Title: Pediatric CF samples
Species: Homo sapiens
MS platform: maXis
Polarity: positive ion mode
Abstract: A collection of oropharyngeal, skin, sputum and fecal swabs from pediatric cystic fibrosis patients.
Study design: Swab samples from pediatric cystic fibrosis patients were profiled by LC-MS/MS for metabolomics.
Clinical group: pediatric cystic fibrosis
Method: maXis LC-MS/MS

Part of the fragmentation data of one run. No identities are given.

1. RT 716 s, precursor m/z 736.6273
[127.078 71]
[255.229 999]
[255.285 78]
[256.233 291]
[283.267 282]
[284.266 119]
[298.277 110]
[411.351 111]
[423.347 68]
[447.287 71]
[453.303 79]
[733.536 71]
[733.611 93]
[734.572 108]

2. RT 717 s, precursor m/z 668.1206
[117.087 368]
[233.168 317]
[380.242 272]
[389.247 567]
[409.261 423]
[438.787 252]
[447.293 378]
[467.311 270]
[505.336 567]
[563.374 501]
[621.424 284]
[664.558 617]
[665.555 344]
[668.121 999]

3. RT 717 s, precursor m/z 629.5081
[283.261 999]
[284.264 55]
[307.184 39]
[315.154 37]
[317.209 34]
[319.186 392]
[319.232 41]
[320.186 62]
[343.221 217]
[577.513 60]
[578.526 31]
[627.448 58]
[627.487 36]
[629.511 124]

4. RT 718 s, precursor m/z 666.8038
[117.087 362]
[157.118 276]
[175.130 457]
[186.119 217]
[215.143 200]
[233.172 292]
[291.216 163]
[389.250 309]
[447.290 413]
[505.333 380]
[563.378 333]
[621.416 279]
[663.547 999]
[664.557 926]

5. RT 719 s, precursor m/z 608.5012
[95.078 129]
[123.115 89]
[135.111 70]
[165.088 75]
[299.161 164]
[303.226 74]
[325.209 999]
[326.214 281]
[327.224 512]
[328.226 114]
[329.234 85]
[605.464 161]
[606.454 318]
[608.496 895]

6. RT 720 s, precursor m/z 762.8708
[117.087 608]
[175.128 999]
[233.172 472]
[291.210 241]
[389.247 491]
[445.240 260]
[445.289 448]
[447.296 358]
[505.333 282]
[621.431 248]
[679.473 239]
[737.507 236]
[759.562 500]
[760.576 324]

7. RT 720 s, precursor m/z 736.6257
[195.132 49]
[223.120 68]
[255.231 999]
[256.235 132]
[283.261 170]
[284.258 88]
[297.274 134]
[325.210 59]
[327.218 56]
[365.137 47]
[453.292 174]
[733.607 75]
[734.561 96]
[736.621 78]

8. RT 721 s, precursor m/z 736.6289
[133.086 53]
[177.109 60]
[255.230 999]
[256.234 146]
[283.262 162]
[297.277 208]
[325.213 40]
[351.217 47]
[453.302 47]
[454.303 45]
[665.514 52]
[733.586 54]
[734.569 57]
[736.625 59]

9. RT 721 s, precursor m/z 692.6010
[97.064 100]
[125.125 117]
[165.089 109]
[177.112 98]
[253.209 86]
[255.229 999]
[256.237 122]
[283.259 216]
[284.269 116]
[297.280 343]
[667.454 97]
[668.144 98]
[689.522 267]
[690.536 211]

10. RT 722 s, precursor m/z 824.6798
[109.102 162]
[117.086 96]
[166.087 161]
[233.147 94]
[255.229 999]
[283.264 143]
[415.252 119]
[458.798 94]
[543.332 101]
[803.219 93]
[822.588 200]
[822.678 223]
[822.890 107]
[824.673 813]

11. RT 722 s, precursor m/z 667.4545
[117.087 113]
[175.129 190]
[233.172 281]
[351.223 109]
[389.249 204]
[447.291 294]
[505.331 158]
[563.375 272]
[621.422 202]
[663.547 218]
[664.497 105]
[664.553 999]
[665.552 360]
[667.459 407]

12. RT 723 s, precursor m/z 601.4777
[145.095 58]
[161.132 65]
[167.108 61]
[189.163 62]
[201.159 59]
[261.143 999]
[262.150 144]
[279.229 59]
[306.271 69]
[324.296 58]
[325.205 123]
[343.222 141]
[365.129 163]
[601.475 468]

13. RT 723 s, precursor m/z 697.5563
[153.086 52]
[283.260 132]
[380.203 59]
[385.235 93]
[402.239 74]
[413.263 124]
[415.282 66]
[515.419 56]
[631.465 95]
[635.516 55]
[694.540 55]
[695.492 104]
[695.578 342]
[697.560 999]

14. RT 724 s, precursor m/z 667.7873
[117.088 165]
[175.128 212]
[186.121 257]
[313.196 214]
[389.252 304]
[409.263 204]
[438.287 275]
[447.292 302]
[467.306 181]
[505.328 269]
[621.418 424]
[664.555 999]
[665.552 528]
[667.788 883]

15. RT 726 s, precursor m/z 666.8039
[117.087 173]
[157.121 132]
[175.131 112]
[186.121 95]
[233.173 129]
[389.249 126]
[447.291 149]
[505.329 163]
[563.372 113]
[621.421 124]
[622.418 78]
[662.540 87]
[663.552 999]
[664.551 932]

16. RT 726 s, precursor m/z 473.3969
[119.083 79]
[135.115 46]
[147.077 55]
[149.094 57]
[157.098 59]
[165.087 750]
[176.108 49]
[207.098 999]
[208.102 200]
[413.378 54]
[430.385 46]
[453.239 49]

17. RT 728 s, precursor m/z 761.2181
[115.073 337]
[117.087 585]
[157.117 339]
[175.129 999]
[184.072 371]
[233.174 337]
[291.211 334]
[331.215 320]
[445.237 342]
[447.290 614]
[496.331 492]
[563.377 325]
[679.458 576]
[759.565 561]

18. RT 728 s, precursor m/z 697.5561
[125.097 65]
[207.135 56]
[255.234 78]
[256.242 65]
[283.251 93]
[297.263 53]
[413.297 57]
[415.283 69]
[513.434 63]
[631.479 86]
[694.528 74]
[695.512 77]
[695.585 244]
[697.562 999]

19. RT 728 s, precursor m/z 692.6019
[133.081 76]
[158.966 51]
[177.110 58]
[255.228 999]
[283.261 115]
[297.277 103]
[343.227 50]
[355.226 49]
[409.230 77]
[411.242 53]
[667.435 49]
[689.524 129]
[690.538 95]
[692.612 65]

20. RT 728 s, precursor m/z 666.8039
[117.086 142]
[157.121 116]
[175.129 135]
[233.171 160]
[331.222 125]
[380.245 182]
[389.255 149]
[409.270 184]
[447.292 227]
[505.332 184]
[563.379 170]
[621.418 186]
[663.549 999]
[664.556 915]

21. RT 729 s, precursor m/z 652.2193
[255.230 37]
[337.102 999]
[338.105 259]
[339.110 33]
[339.285 131]
[369.231 23]
[603.538 49]
[649.522 22]
[649.547 20]

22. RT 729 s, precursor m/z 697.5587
[255.233 86]
[273.182 51]
[283.255 54]
[371.260 70]
[385.233 48]
[387.257 82]
[401.226 155]
[415.273 79]
[561.452 84]
[629.506 73]
[631.475 130]
[632.461 73]
[695.578 323]
[697.563 999]

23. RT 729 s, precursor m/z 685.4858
[115.070 384]
[117.086 627]
[151.105 339]
[175.128 305]
[233.172 413]
[345.239 331]
[389.243 314]
[403.245 582]
[505.333 323]
[621.431 342]
[666.634 314]
[682.569 680]
[683.535 999]
[685.490 706]

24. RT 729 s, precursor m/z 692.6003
[151.106 75]
[159.113 52]
[175.108 58]
[196.120 54]
[255.229 999]
[256.231 147]
[283.258 207]
[299.256 71]
[327.232 54]
[404.263 71]
[420.302 61]
[667.783 58]
[689.523 165]
[690.536 129]

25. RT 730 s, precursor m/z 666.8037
[117.087 177]
[175.132 277]
[233.173 129]
[371.233 142]
[438.284 119]
[447.288 232]
[505.326 233]
[563.379 117]
[564.380 112]
[599.478 109]
[621.418 142]
[622.423 142]
[663.551 999]
[664.557 870]

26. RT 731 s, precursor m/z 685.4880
[117.089 354]
[157.118 408]
[215.140 239]
[233.171 433]
[302.206 259]
[309.228 248]
[409.780 264]
[447.296 346]
[487.317 245]
[525.349 267]
[563.374 350]
[617.517 616]
[679.463 258]
[683.531 999]

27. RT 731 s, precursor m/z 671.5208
[309.272 120]
[325.203 269]
[345.239 104]
[384.218 115]
[387.249 999]
[389.225 146]
[413.268 97]
[602.512 95]
[667.789 225]
[668.464 203]
[668.787 100]
[669.500 226]
[669.549 117]
[671.524 479]

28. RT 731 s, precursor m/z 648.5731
[255.228 142]
[337.103 999]
[338.106 148]

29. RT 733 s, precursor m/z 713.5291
[267.148 83]
[309.272 178]
[323.286 83]
[399.208 98]
[401.230 964]
[402.231 184]
[403.234 169]
[407.258 92]
[429.279 74]
[553.448 109]
[710.530 87]
[711.514 232]
[711.563 262]
[713.527 999]

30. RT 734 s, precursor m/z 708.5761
[139.070 26]
[199.168 24]
[243.092 41]
[267.153 34]
[297.168 33]
[361.235 122]
[362.238 23]
[365.134 999]
[366.137 291]
[639.492 268]
[640.500 157]
[641.498 66]
[705.543 27]
[708.578 38]
